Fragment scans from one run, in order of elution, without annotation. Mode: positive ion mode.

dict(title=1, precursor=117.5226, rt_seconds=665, data=[(76.9322, 1000), (104.9335, 302), (112.9534, 238)])

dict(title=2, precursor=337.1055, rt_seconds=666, data=[(298.3119, 1000), (337.1054, 500), (259.0977, 90), (129.0005, 65), (203.8835, 62), (299.3217, 62), (83.0847, 60), (206.9309, 54), (230.0783, 54), (229.0995, 52), (314.7881, 52), (200.0228, 49), (310.8510, 49), (200.2001, 46), (230.8409, 46), (250.8047, 46), (297.8715, 46), (311.9612, 43), (333.8691, 38), (309.6758, 35)])

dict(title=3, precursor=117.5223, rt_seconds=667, data=[(94.9440, 1000), (76.9297, 478)])

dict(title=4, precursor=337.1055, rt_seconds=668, data=[(298.3099, 1000), (337.1103, 620), (299.3192, 227), (85.1052, 110), (272.8727, 100), (311.8834, 100), (158.9620, 87), (170.0707, 80), (294.8457, 77), (308.1652, 77), (208.0966, 73), (313.8987, 73), (256.2454, 67), (215.8824, 63), (233.1122, 63), (190.9036, 60), (313.0001, 60), (95.0846, 57), (298.2423, 50), (328.0112, 50)])

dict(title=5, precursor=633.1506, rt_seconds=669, data=[(633.1513, 1000), (613.6489, 74), (87.0433, 64), (373.0972, 63), (357.0636, 59), (111.0799, 58), (445.1797, 58), (507.7967, 49), (225.0607, 48), (299.0650, 46), (582.5945, 46), (333.0600, 45), (589.9953, 45), (356.2778, 43), (500.7940, 41), (115.9612, 40), (403.1783, 40), (356.0728, 38), (360.9909, 38), (371.0675, 38), (208.9989, 36), (209.0265, 36), (282.9825, 36), (302.0555, 36), (362.0292, 36), (377.1434, 36), (503.8775, 36), (227.0454, 35), (359.0357, 35), (220.9592, 33), (372.1115, 33), (568.7981, 33), (297.0814, 31), (460.2078, 31), (287.0086, 30), (307.2531, 30)])

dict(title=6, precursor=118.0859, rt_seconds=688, data=[(118.0844, 1000), (93.9483, 60), (97.0168, 60), (94.9387, 58)])

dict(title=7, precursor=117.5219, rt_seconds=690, data=[(96.8662, 1000), (104.0177, 744), (94.9346, 419)])

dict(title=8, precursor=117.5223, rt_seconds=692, data=[(94.9415, 1000)])

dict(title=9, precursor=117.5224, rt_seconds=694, data=[(76.9347, 1000), (104.9393, 462)])

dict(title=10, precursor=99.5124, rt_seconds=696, data=[(97.0115, 1000), (88.0045, 277), (97.0304, 226)])

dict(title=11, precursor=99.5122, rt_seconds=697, data=[(97.0080, 1000), (99.5118, 644)])

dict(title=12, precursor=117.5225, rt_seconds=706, data=[(94.9416, 1000), (107.0220, 609), (76.9317, 239)])

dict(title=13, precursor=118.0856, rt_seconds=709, data=[(118.0854, 1000), (76.9369, 44)])

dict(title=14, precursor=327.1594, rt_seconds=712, data=[(327.1548, 1000), (261.8916, 452), (233.8958, 368), (279.9077, 316), (239.0702, 256), (271.1037, 212), (264.8810, 184), (280.9082, 164), (243.8848, 148), (238.8811, 144), (244.9012, 128), (285.8162, 128), (285.1121, 124), (253.0839, 120), (265.8995, 120), (203.0732, 116), (115.9464, 112), (220.8662, 112), (201.0531, 108), (256.0761, 108), (210.8895, 104), (213.0553, 100), (235.0195, 96), (257.9068, 96), (304.9018, 96), (267.1052, 92), (116.9743, 88), (184.0026, 88), (192.8679, 88), (243.1165, 84), (307.8874, 84), (269.9128, 80), (263.8961, 76), (115.9622, 72), (199.0358, 72), (210.8689, 72)])

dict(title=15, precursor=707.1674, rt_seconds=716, data=[(707.1763, 1000), (301.0665, 97), (372.0889, 86), (704.4798, 86), (375.0963, 81), (445.1187, 81), (193.0644, 79), (405.7640, 70), (285.0339, 66), (383.1334, 66), (703.9235, 66), (82.9427, 64), (607.4995, 64), (227.0489, 62), (172.9204, 59), (380.3474, 59), (633.1987, 59), (162.9034, 55), (356.0556, 55), (357.0430, 55), (433.0908, 55), (435.4463, 55), (448.1212, 55), (297.0816, 53), (345.2334, 53), (184.9727, 51), (616.6021, 51), (167.0515, 48), (531.5787, 48), (547.6412, 48), (422.2685, 46), (492.6675, 46), (674.9388, 46), (149.0437, 44), (254.0321, 44), (288.8377, 44)])

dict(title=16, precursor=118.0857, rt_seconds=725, data=[(118.0862, 1000), (76.9336, 41)])

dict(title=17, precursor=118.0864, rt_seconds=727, data=[(118.0861, 1000), (94.9414, 63)])

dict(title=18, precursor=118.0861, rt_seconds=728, data=[(118.0867, 1000), (76.9316, 81)])

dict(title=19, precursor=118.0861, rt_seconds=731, data=[(118.0846, 1000), (117.9584, 181), (117.0378, 60), (117.9815, 46)])

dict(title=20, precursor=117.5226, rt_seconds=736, data=[(94.9472, 1000), (74.9345, 581)])

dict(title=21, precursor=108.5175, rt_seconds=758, data=[(97.8535, 1000), (97.9278, 514), (97.9501, 460)])

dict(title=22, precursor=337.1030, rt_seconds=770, data=[(337.1035, 1000), (296.9403, 132), (335.1562, 83), (232.8232, 64), (210.0784, 61), (319.2260, 61), (233.8961, 56), (204.8951, 54), (185.9491, 51), (295.1044, 51), (198.0889, 49), (259.0915, 47), (334.8980, 32), (82.9426, 27)])

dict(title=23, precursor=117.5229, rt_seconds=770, data=[(80.9407, 1000)])

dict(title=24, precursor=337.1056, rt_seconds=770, data=[(337.1063, 1000), (291.9440, 113), (115.9626, 75), (235.1669, 75), (299.1330, 75), (162.9035, 72), (242.8390, 72), (228.0827, 66), (80.9468, 64), (219.1415, 64), (180.9170, 61), (252.0879, 61), (190.9035, 58), (292.1708, 58), (200.8570, 55), (170.0347, 52), (291.8809, 52), (313.9836, 49), (312.2463, 46), (335.2115, 38)])

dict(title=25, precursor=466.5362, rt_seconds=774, data=[(466.5367, 1000), (163.0517, 38), (343.2060, 36), (405.4986, 36), (232.1343, 35), (207.0458, 32), (334.7717, 31), (413.0329, 30), (284.8192, 29), (239.1670, 26), (381.7976, 26), (452.3023, 26), (458.7733, 25), (230.9391, 24), (402.7936, 23), (158.9728, 22), (203.9779, 22), (424.1812, 21), (442.1130, 21), (270.2766, 20), (386.9625, 18), (365.8242, 17), (214.2565, 16), (403.2351, 16), (418.6921, 16), (244.1012, 15), (284.0718, 15), (305.1464, 14), (384.7415, 14), (184.8891, 13), (300.3055, 13)])

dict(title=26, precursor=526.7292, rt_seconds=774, data=[(190.9011, 1000), (208.9126, 167), (209.9090, 163), (188.9064, 160), (446.7199, 103), (484.9775, 103), (140.0722, 99), (155.0216, 96), (146.9419, 90), (226.9631, 90), (242.8461, 87), (191.9148, 83), (106.0378, 80), (116.9717, 80), (318.9933, 80), (365.2117, 80), (486.8847, 77), (286.9826, 74), (408.9969, 70), (82.9390, 67), (184.8777, 67), (503.6997, 67), (99.1191, 64), (434.8428, 64), (490.6833, 61), (367.6898, 58), (468.6940, 58), (309.8438, 54), (508.3975, 54), (358.8208, 51), (358.8672, 51), (468.9804, 48), (524.4219, 38)])

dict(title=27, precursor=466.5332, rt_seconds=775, data=[(466.5337, 1000), (80.9471, 42), (298.8755, 42), (187.0302, 28), (398.8024, 28), (254.2831, 27), (338.8962, 26), (355.2731, 26), (275.9744, 21), (422.8502, 21), (439.1305, 21), (184.8875, 19), (238.1545, 19), (415.9752, 19), (266.0660, 18), (301.9099, 18), (352.8271, 18), (359.9262, 18), (282.8203, 17), (327.9478, 17), (464.9561, 17), (266.8609, 16), (300.7879, 16), (233.8985, 15), (326.8058, 15), (346.9894, 15), (386.7776, 15), (464.9073, 14), (317.0308, 13), (259.8844, 12)])

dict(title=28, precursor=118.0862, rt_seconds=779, data=[(118.0862, 1000), (98.0075, 70)])

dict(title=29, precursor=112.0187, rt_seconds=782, data=[(97.0096, 1000), (106.0149, 483), (88.0048, 455), (98.0067, 354), (107.0120, 260), (110.0147, 124), (112.0166, 109), (109.0200, 92), (99.0057, 67), (102.9550, 56), (89.0077, 45), (100.0131, 45), (91.9138, 36), (108.0093, 36), (98.0581, 35), (92.9437, 29), (101.0092, 22)])

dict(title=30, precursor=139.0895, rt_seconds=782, data=[(139.0894, 1000), (116.9688, 364), (120.0409, 146), (79.0226, 136)])

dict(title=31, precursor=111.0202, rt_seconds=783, data=[(97.0091, 1000), (106.0151, 732), (107.0145, 300), (111.0187, 190), (98.0049, 177), (88.0051, 171), (109.0212, 171), (100.0172, 119), (84.0405, 60), (78.9993, 52), (93.0012, 46), (109.1106, 30), (101.1076, 26), (97.9109, 24)])

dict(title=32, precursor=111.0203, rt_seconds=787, data=[(97.0095, 1000), (106.0147, 660), (88.0035, 409), (100.0128, 315), (109.0193, 284), (98.0060, 279), (111.0185, 192), (89.0018, 148), (107.0130, 125), (91.0089, 102), (98.0685, 74), (78.9972, 64), (108.0858, 54), (106.1067, 36)])

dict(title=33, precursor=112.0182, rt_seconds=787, data=[(97.0089, 1000), (106.0155, 588), (88.0029, 449), (98.0079, 330), (107.0135, 286), (109.0203, 167), (100.0136, 155), (110.0149, 122), (89.0019, 110), (88.0523, 45), (112.0167, 43), (78.9979, 35), (93.9999, 28), (108.0103, 26)])

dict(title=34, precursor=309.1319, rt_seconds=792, data=[(309.1302, 1000), (158.9700, 105), (268.3096, 101), (157.0110, 91), (203.8971, 91), (90.9746, 85), (174.9250, 85), (267.0403, 85), (269.1428, 85), (98.1093, 72), (269.0704, 72), (181.0820, 62), (284.1429, 52)])

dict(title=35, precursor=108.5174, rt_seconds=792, data=[(108.0839, 1000), (108.0564, 340)])

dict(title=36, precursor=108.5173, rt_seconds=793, data=[(106.0207, 1000), (97.0092, 750)])

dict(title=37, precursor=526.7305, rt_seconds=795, data=[(190.9030, 1000), (191.9009, 178), (358.8369, 174), (267.1032, 167), (208.9169, 159), (168.9243, 125), (342.7703, 125), (524.8319, 121), (374.2391, 117), (443.9299, 110), (523.6016, 110), (123.0443, 106), (288.8813, 102), (243.8471, 99), (260.0781, 99), (303.1158, 99), (222.8688, 95), (181.8379, 91), (232.9247, 91), (258.1262, 87), (391.7620, 87), (299.1195, 80), (478.7083, 76), (184.8872, 72), (190.8428, 72), (509.0215, 72), (188.0308, 68), (180.0374, 64), (524.6245, 64), (80.9467, 61), (347.8240, 61), (398.9276, 61), (525.1797, 61), (462.9078, 57), (524.1545, 57), (524.9785, 57)])

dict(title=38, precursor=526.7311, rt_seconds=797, data=[(190.9002, 1000), (208.9142, 316), (158.9632, 191), (524.9738, 152), (329.0461, 145), (101.0790, 133), (195.0714, 129), (200.9733, 129), (191.8997, 125), (90.9740, 121), (141.0638, 117), (371.0447, 117), (379.1214, 105), (189.0585, 102), (486.6775, 98), (135.0051, 94), (162.8999, 94), (344.7881, 94), (509.4037, 94), (82.9448, 90), (190.8555, 90), (356.8419, 90), (376.8155, 86), (524.6064, 86), (294.9294, 82), (317.0333, 82), (395.2827, 82), (140.1122, 78), (193.0678, 78), (209.9129, 78), (473.0196, 74), (478.8274, 74), (121.0363, 70), (287.1737, 70), (302.8580, 70), (352.8038, 70)])

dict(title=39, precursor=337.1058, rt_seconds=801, data=[(337.1062, 1000), (335.1362, 164), (80.9466, 110), (278.1208, 95), (274.1342, 73), (269.1189, 54)])

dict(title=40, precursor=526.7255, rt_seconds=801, data=[(190.9022, 1000), (208.9123, 202), (191.9023, 121), (169.0860, 116), (107.0853, 107), (358.8159, 107), (160.0498, 90), (191.1127, 84), (143.9991, 81), (509.7311, 81), (226.1166, 78), (188.9110, 75), (466.6820, 75), (164.0880, 69), (219.0652, 69), (319.9971, 69), (513.9453, 66), (294.9420, 64), (231.9325, 58), (162.9154, 55), (460.7285, 49), (524.6258, 49), (359.8164, 46), (494.7037, 46), (524.2626, 43), (180.8735, 40), (446.0824, 40), (466.5320, 40), (484.3098, 40), (314.7491, 38), (464.1750, 38)])

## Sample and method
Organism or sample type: Citrus sinensis
MS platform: maXis 4G
Study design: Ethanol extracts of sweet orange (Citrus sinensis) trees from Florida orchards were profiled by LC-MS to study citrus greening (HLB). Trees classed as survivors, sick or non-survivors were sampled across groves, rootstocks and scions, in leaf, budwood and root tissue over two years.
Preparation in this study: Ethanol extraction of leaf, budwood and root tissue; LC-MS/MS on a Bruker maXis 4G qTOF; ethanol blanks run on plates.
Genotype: rootstock Sour Orange
Strain: Parson Brown scion
Disease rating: 2
Material: Budwood
Health: Survivor
Extract: ethanol
Setting: orchard grove
Dataset: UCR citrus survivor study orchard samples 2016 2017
